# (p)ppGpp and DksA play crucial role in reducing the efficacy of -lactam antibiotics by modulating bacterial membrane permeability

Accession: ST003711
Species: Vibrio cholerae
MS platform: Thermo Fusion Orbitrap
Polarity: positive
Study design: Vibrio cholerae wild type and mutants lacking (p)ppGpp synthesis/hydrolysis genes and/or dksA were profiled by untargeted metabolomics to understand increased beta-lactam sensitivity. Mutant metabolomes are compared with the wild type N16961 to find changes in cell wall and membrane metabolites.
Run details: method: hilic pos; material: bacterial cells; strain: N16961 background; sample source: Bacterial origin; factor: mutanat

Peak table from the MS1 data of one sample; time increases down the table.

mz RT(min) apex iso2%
286.2378 19.65 9.4e3 -
370.2953 19.65 8.7e3 -
473.3243 19.65 8.4e3 -
134.0714 19.65 7.3e3 -
381.2174 19.65 6.2e3 -
356.3524 19.68 7.9e4 -
338.3418 19.68 6.8e4 -
251.9811 19.68 5.8e4 -
367.2381 19.68 5.6e4 -
394.3083 19.68 3.9e4 -
388.3423 19.68 3.6e4 -
409.2716 19.68 3.5e4 -
414.4056 19.68 3.0e4 -
253.9796 19.68 2.3e4 -
442.4005 19.68 1.8e4 -
352.3211 19.68 1.8e4 -
507.2281 19.68 1.6e4 -
699.0066 19.68 1.6e4 -
701.0055 19.68 1.5e4 -
404.9557 19.68 1.5e4 -
88.0217 19.68 1.4e4 -
425.3052 19.68 1.4e4 -
148.0250 19.68 1.3e4 -
362.9740 19.68 1.2e4 -
290.2690 19.68 9.5e3 -
412.3899 19.68 9.4e3 -
310.3104 19.68 8.8e3 -
336.3263 19.68 8.7e3 -
449.3376 19.68 8.3e3 -
72.0809 19.68 5.9e3 -
384.3473 19.71 5.2e4 -
429.2403 19.71 3.8e4 -
125.1074 19.71 3.3e4 -
422.3032 19.71 2.4e4 -
384.7722 19.71 9.8e3 -
416.3737 19.71 8.0e3 -
235.1230 19.74 9.0e3 -
399.3472 19.74 8.3e3 -
531.4079 19.77 3.2e4 -
427.3783 19.77 1.6e4 -
191.1040 19.77 1.4e4 -
457.2716 19.77 9.2e3 -
690.5072 19.77 9.1e3 -
389.3457 19.77 8.8e3 -
122.0965 19.77 7.9e3 -
250.8653 19.77 6.7e3 -
353.2224 19.80 4.8e4 -
462.3613 19.80 1.6e4 -
569.3639 19.80 1.2e4 -
269.0996 19.80 1.0e4 -
243.1829 19.80 8.0e3 -
484.6529 19.80 6.1e3 -
150.1125 19.82 2.0e4 -
444.4049 19.82 1.8e4 -
447.3470 19.82 1.4e4 -
98.0714 19.82 1.1e4 -
170.1540 19.82 1.0e4 -
546.6530 19.82 6.2e3 -
450.7206 19.82 5.8e3 -
181.1700 19.85 7.0e4 -
97.0762 19.85 9.7e3 -
483.2906 19.85 9.2e3 -
108.0809 19.85 5.9e3 -
169.0761 19.88 1.1e4 -
283.2246 19.88 7.0e3 -
289.2931 19.88 6.3e3 -
139.1230 19.91 3.3e4 -
237.2326 19.91 1.9e4 -
223.2169 19.91 1.6e4 -
195.1856 19.94 8.2e4 -
663.4538 19.94 7.7e4 15
721.5068 19.94 5.8e4 17
209.2012 19.94 1.5e4 -
289.2374 19.94 6.3e3 -
388.7202 19.94 6.3e3 -
288.2898 19.97 2.5e4 -
302.7507 19.97 1.9e4 -
573.4661 19.97 1.8e4 -
537.3949 19.97 1.0e4 -
246.7897 19.97 7.8e3 -
708.5117 19.97 6.4e3 -
292.7926 19.97 5.8e3 -
136.1122 19.97 5.5e3 -
160.9014 20.00 7.5e4 -
515.4130 20.00 4.2e4 -
701.4097 20.00 2.7e4 -
167.1543 20.00 2.6e4 -
274.2741 20.00 2.0e4 -
153.1387 20.00 1.9e4 -
111.0918 20.00 1.2e4 -
137.1074 20.00 5.8e3 -
304.7481 20.03 9.4e3 -
269.2112 20.03 8.0e3 -
286.7765 20.03 7.7e3 -
460.6265 20.03 6.7e3 -
382.6988 20.06 1.3e4 -
534.4458 20.06 1.2e4 -
320.7222 20.06 1.1e4 -
402.6680 20.06 9.7e3 -
386.6939 20.06 9.6e3 -
611.1846 20.06 9.5e3 -
235.1904 20.06 6.6e3 -
328.7355 20.06 6.4e3 -
584.6093 20.06 5.7e3 -
684.2031 20.09 2.7e4 41
244.7920 20.09 2.3e4 -
324.7405 20.09 1.9e4 -
300.7534 20.09 1.7e4 -
600.5201 20.09 9.3e3 -
292.7980 20.09 8.2e3 -
372.7462 20.09 8.1e3 -
560.4712 20.09 7.2e3 -
312.7618 20.09 5.7e3 -
202.1802 20.12 3.4e4 -
394.6550 20.12 7.4e3 -
276.8316 20.12 6.6e3 -
562.6272 20.12 6.0e3 -
628.5513 20.15 9.9e3 -
269.8137 20.15 7.2e3 -
612.1818 20.15 6.0e3 -
318.7248 20.18 2.3e4 -
163.1230 20.18 1.8e4 -
215.2231 20.18 1.3e4 -
758.2218 20.21 2.5e4 49
364.7330 20.21 1.1e4 -
458.6288 20.21 9.9e3 -
352.7619 20.21 6.8e3 -
199.1917 20.21 5.9e3 -
546.6533 20.21 5.6e3 -
221.1107 20.24 3.2e4 -
426.6943 20.24 1.1e4 -
380.7071 20.24 5.7e3 -
442.6550 20.27 6.4e3 -
382.7049 20.27 6.1e3 -
434.7467 20.27 5.4e3 -
242.7948 20.30 3.0e4 -
400.6705 20.30 1.8e4 -
326.7379 20.30 1.6e4 -
144.1384 20.30 1.6e4 -
168.8622 20.30 1.4e4 -
374.6860 20.30 1.0e4 -
219.1744 20.30 8.7e3 -
334.7903 20.30 7.4e3 -
532.5616 20.30 7.2e3 -
677.5117 20.30 5.6e3 -
327.7724 20.30 5.4e3 -
832.2406 20.33 1.1e4 -
450.6161 20.33 7.1e3 -
244.2635 20.33 6.9e3 -
536.6036 20.33 5.8e3 -
494.6058 20.33 5.4e3 -
476.6005 20.33 5.4e3 -
366.7307 20.36 6.7e3 -
376.7880 20.36 6.0e3 -
570.5358 20.36 5.8e3 -
448.6186 20.36 5.6e3 -
398.6731 20.39 1.4e4 -
378.6811 20.39 9.9e3 -
474.6030 20.39 8.0e3 -
366.7251 20.39 6.5e3 -
72.0809 20.39 6.3e3 -
94.9297 20.42 6.6e4 -
258.2792 20.42 2.5e4 -
228.8179 20.42 1.5e4 -
656.5824 20.42 1.0e4 -
284.7795 20.42 7.3e3 -
343.7463 20.42 7.0e3 -
424.6969 20.45 8.9e3 -
115.0503 20.45 7.4e3 -
558.5853 20.45 6.9e3 -
534.5590 20.45 6.6e3 -
364.3422 20.45 5.4e3 -
390.6599 20.48 8.6e3 -
249.1962 20.48 8.3e3 -
368.7225 20.48 7.3e3 -
410.7204 20.48 6.5e3 -
456.6316 20.48 5.6e3 -
408.7229 20.50 6.8e3 -
268.2383 20.53 1.6e4 -
392.6579 20.53 1.2e4 -
684.6137 20.53 6.2e3 -
538.1628 20.53 5.7e3 -
512.5771 20.53 5.5e3 -
316.7274 20.56 2.0e4 -
334.1121 20.56 1.7e4 -
384.6963 20.56 1.5e4 -
360.7092 20.56 7.6e3 -
139.0754 20.56 5.8e3 -
227.2118 20.59 9.0e3 -
190.8232 20.59 7.0e3 -
247.1805 20.62 1.8e4 -
376.6837 20.62 1.5e4 -
254.2227 20.65 3.0e4 -
510.5800 20.65 6.0e3 -
213.1962 20.68 1.5e4 -
157.1700 20.68 5.7e3 -
240.2071 20.71 2.2e4 -
209.2012 20.74 7.4e3 -
237.1961 20.74 7.4e3 -
101.1074 20.77 5.9e3 -
